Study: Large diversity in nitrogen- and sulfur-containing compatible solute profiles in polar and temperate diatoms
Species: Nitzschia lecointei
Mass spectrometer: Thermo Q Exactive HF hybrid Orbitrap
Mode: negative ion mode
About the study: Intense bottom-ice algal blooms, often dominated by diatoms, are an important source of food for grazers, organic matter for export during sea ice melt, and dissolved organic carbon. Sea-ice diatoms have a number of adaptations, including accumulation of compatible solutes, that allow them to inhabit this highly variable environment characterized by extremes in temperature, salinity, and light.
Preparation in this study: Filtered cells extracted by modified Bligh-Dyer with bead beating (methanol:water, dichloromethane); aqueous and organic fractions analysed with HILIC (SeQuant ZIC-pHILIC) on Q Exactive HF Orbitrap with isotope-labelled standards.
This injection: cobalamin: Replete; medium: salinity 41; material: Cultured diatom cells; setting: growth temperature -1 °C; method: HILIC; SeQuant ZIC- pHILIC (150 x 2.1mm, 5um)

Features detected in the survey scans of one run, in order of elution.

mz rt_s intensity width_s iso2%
120.019 975 8.1e4 9 -
113.023 976 1.2e5 9 -
85.028 976 1.2e5 16 -
113.035 979 1.7e5 20 -
92.049 980 2.8e5 12 -
73.028 980 1.4e5 16 -
100.039 980 1.2e5 13 -
228.070 980 1.2e5 10 -
115.075 980 1.2e5 15 -
112.039 980 9.7e4 6 -
87.019 981 1.4e5 7 -
176.932 981 1.3e5 36 -
213.074 982 2.9e5 28 -
60.957 982 2.3e5 17 -
91.021 982 1.6e5 14 -
99.008 982 1.3e5 18 -
191.093 982 1.3e5 12 -
61.115 983 4.6e5 11 -
114.055 983 1.0e5 11 -
237.124 984 1.3e5 51 -
117.018 984 1.3e5 23 -
161.045 986 3.2e5 58 -
111.008 986 1.2e5 8 -
81.045 987 6.5e5 16 -
157.051 987 6.5e5 22 -
93.008 987 4.4e5 8 -
172.062 987 3.2e5 8 -
111.019 987 2.6e5 9 -
116.024 987 2.4e5 32 -
150.030 987 2.1e5 7 -
94.003 987 2.0e5 6 -
166.061 987 1.9e5 5 -
139.050 987 1.9e5 6 -
228.089 987 1.9e5 14 -
123.019 987 1.7e5 8 -
210.078 987 1.6e5 19 -
156.056 987 1.6e5 12 -
127.050 987 1.4e5 9 -
61.005 988 2.8e5 10 -
89.013 988 1.8e5 24 -
112.998 988 1.8e5 8 -
72.008 988 1.5e5 19 -
133.984 988 1.1e5 9 -
259.023 988 9.2e4 8 -
65.997 989 4.7e5 8 -
67.029 989 2.3e5 8 -
108.056 989 1.7e5 21 -
110.043 989 1.6e5 10 -
249.970 989 1.5e5 41 -
337.906 989 1.4e5 45 -
140.046 989 1.3e5 8 -
133.040 990 2.3e5 6 -
179.057 990 1.7e5 5 -
89.023 990 1.3e5 15 -
61.027 991 3.0e5 18 -
95.979 991 1.3e5 13 -
148.952 991 1.1e5 9 -
61.017 992 5.4e5 12 -
96.969 992 1.2e5 16 -
112.039 992 9.5e4 8 -
125.023 992 8.7e4 6 -
144.056 994 3.5e5 19 -
61.027 994 3.0e5 9 -
61.115 995 5.4e5 11 -
146.024 995 1.1e5 12 -
209.030 995 8.3e4 7 -
190.073 996 2.1e5 26 -
183.067 996 1.1e5 8 -
88.003 996 1.1e5 14 -
124.051 997 6.9e5 4 -
110.035 997 6.8e5 4 -
159.067 997 6.7e5 14 -
175.062 997 6.6e5 6 -
123.055 997 6.6e5 4 -
65.997 997 6.5e5 6 -
95.024 997 5.9e5 5 -
98.024 997 5.8e5 217 -
133.051 997 5.4e5 22 -
107.024 997 5.3e5 4 -
90.009 997 5.2e5 8 -
147.067 997 4.8e5 14 -
125.035 997 4.7e5 4 -
99.019 997 4.7e5 7 -
111.055 997 4.5e5 4 -
121.040 997 4.4e5 7 -
97.040 997 3.8e5 5 -
108.056 997 2.9e5 7 -
202.073 997 2.9e5 20 -
113.035 997 2.7e5 7 -
134.071 997 2.4e5 8 -
139.050 997 2.4e5 6 -
173.083 997 2.2e5 41 -
166.061 997 2.2e5 27 -
178.062 997 1.8e5 14 -
72.992 997 1.7e5 8 -
174.067 997 1.4e5 8 -
164.082 997 1.4e5 11 -
60.967 998 7.2e5 12 -
114.935 998 1.7e5 8 -
94.029 998 1.6e5 18 -
133.984 999 1.4e5 9 -
186.078 1001 3.6e5 5 -
120.056 1002 7.0e5 22 -
137.035 1002 2.4e5 18 -
96.056 1002 2.1e5 8 -
112.039 1002 1.7e5 14 -
127.050 1002 1.4e5 11 -
115.003 1002 1.3e5 6 -
188.954 1002 1.1e5 14 -
109.941 1002 9.9e4 10 -
157.012 1002 8.6e4 12 -
113.023 1003 1.4e5 22 -
73.028 1003 9.8e4 4 -
61.005 1004 2.6e5 20 -
61.017 1005 6.6e5 13 -
60.979 1005 1.7e5 16 -
191.019 1005 1.1e5 12 -
61.027 1006 2.9e5 7 -
87.019 1006 1.7e5 15 -
237.124 1006 1.3e5 21 -
60.968 1007 2.7e5 5 -
60.980 1007 2.1e5 24 -
196.062 1007 8.9e4 9 -
91.021 1008 1.3e5 7 -
95.979 1008 1.2e5 25 -
61.027 1009 3.3e5 18 -
138.066 1009 2.8e5 6 -
150.030 1009 1.6e5 25 -
200.094 1009 1.1e5 22 -
89.023 1009 9.7e4 14 -
179.057 1009 8.9e4 7 -
92.024 1010 7.0e5 9 -
108.019 1010 4.7e5 9 -
187.062 1010 2.9e5 23 -
160.051 1010 2.1e5 16 -
67.029 1010 1.9e5 9 -
152.046 1010 1.7e5 14 -
72.992 1010 1.6e5 8 -
100.039 1010 1.5e5 11 -
101.060 1010 1.4e5 11 -
134.071 1010 1.3e5 8 -
185.083 1010 1.1e5 10 -
135.055 1011 1.4e5 11 -
112.998 1011 1.3e5 20 -
141.018 1011 1.2e5 8 -
72.008 1011 1.2e5 8 -
85.028 1011 9.7e4 8 -
61.006 1012 2.2e5 5 -
337.907 1012 1.4e5 14 -
99.019 1012 3.8e5 8 -
119.024 1012 2.3e5 11 -
139.050 1012 1.6e5 8 -
194.930 1013 1.3e5 11 -
94.029 1013 1.3e5 11 -
96.969 1013 1.2e5 29 -
111.008 1013 9.9e4 8 -
99.008 1014 1.5e5 39 -
143.107 1016 1.5e5 65 -
107.037 1016 1.4e5 14 -
88.003 1016 1.1e5 14 -
133.040 1017 2.7e5 13 -
61.010 1017 1.8e5 20 -
184.062 1017 1.5e5 18 -
227.425 1018 2.2e5 27 -
176.932 1018 1.3e5 22 -
115.003 1018 9.6e4 10 -
61.036 1019 2.9e5 9 -
156.942 1020 1.8e5 127 -
111.008 1022 1.0e5 10 -
141.018 1023 1.0e5 11 -
61.027 1024 2.8e5 37 -
91.021 1024 1.6e5 11 -
96.056 1024 1.2e5 10 -
117.018 1024 1.0e5 6 -
171.067 1025 4.0e5 11 -
144.056 1025 1.9e5 17 -
87.044 1025 1.3e5 9 -
114.055 1025 1.3e5 11 -
246.930 1026 6.9e4 9 -
61.010 1027 1.9e5 14 -
213.088 1028 1.1e5 8 -
210.078 1028 1.1e5 5 -
101.060 1028 9.8e4 8 -
202.073 1029 1.9e5 7 -
146.035 1029 1.5e5 29 -
156.056 1029 1.1e5 7 -
188.954 1029 9.6e4 25 -
203.094 1029 8.9e4 5 -
183.067 1029 8.3e4 6 -
60.979 1029 2.9e5 35 -
133.040 1029 1.8e5 8 -
108.039 1029 1.1e5 6 -
68.013 1030 7.2e5 5 -
69.008 1030 1.8e5 7 -
108.056 1030 1.2e5 10 -
65.997 1031 3.3e5 20 -
61.036 1031 3.1e5 4 -
87.019 1031 1.5e5 22 -
94.029 1032 1.4e5 17 -
138.019 1032 1.2e5 4 -
